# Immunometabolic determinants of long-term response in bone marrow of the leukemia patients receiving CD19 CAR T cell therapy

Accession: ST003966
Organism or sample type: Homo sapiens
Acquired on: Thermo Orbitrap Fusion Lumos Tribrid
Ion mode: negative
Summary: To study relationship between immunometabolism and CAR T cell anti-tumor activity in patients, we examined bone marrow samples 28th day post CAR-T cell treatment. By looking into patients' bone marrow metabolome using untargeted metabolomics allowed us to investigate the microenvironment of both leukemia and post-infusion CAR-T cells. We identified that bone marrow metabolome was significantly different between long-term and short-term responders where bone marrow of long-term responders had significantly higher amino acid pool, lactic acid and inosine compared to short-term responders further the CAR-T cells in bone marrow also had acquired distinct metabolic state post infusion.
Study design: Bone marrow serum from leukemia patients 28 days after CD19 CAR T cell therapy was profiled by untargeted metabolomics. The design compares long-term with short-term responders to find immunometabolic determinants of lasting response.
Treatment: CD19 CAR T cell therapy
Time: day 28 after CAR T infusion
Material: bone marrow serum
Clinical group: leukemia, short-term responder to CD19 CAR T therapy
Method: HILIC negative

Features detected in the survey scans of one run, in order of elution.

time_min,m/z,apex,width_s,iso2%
1.51,399.3270,3.6e5,5,-
1.51,201.9061,1.2e5,5,-
1.51,226.1450,1.2e5,6,-
1.51,278.0306,1.1e5,5,-
1.51,584.3411,9.0e4,5,-
1.51,225.1497,8.1e4,4,-
1.51,375.3272,7.8e4,3,-
1.51,116.9335,6.9e4,5,-
1.52,309.2073,1.1e6,8,-
1.52,170.0156,8.0e5,3,-
1.52,285.2072,7.0e5,6,-
1.52,319.2644,4.1e5,20,-
1.52,399.1849,3.2e5,5,-
1.52,114.0196,3.2e5,8,-
1.52,143.9914,1.3e5,7,-
1.53,563.4321,1.7e5,5,-
1.53,394.0566,9.2e4,2,-
1.53,489.3589,4.9e5,5,-
1.53,214.0333,3.8e5,8,-
1.53,299.1418,1.6e5,3,-
1.53,235.9718,1.2e5,15,-
1.53,269.1392,9.7e4,7,-
1.53,183.0493,9.4e4,3,-
1.53,235.0613,7.6e4,2,-
1.54,265.1449,5.8e5,4,-
1.54,297.2072,2.4e5,11,-
1.54,267.2329,6.7e4,5,-
1.55,453.3226,1.1e6,7,-
1.55,217.0618,2.2e5,15,-
1.55,417.2651,1.3e5,6,-
1.55,521.3853,1.1e5,10,-
1.55,186.0231,8.0e4,4,-
1.55,324.0660,7.8e4,2,-
1.55,317.2484,6.9e4,4,-
1.56,173.1183,1.0e6,8,-
1.56,201.0340,4.0e5,3,-
1.56,345.2800,3.5e5,9,-
1.56,537.2514,2.1e5,5,-
1.56,352.1028,2.0e5,2,-
1.56,169.0870,1.7e5,13,-
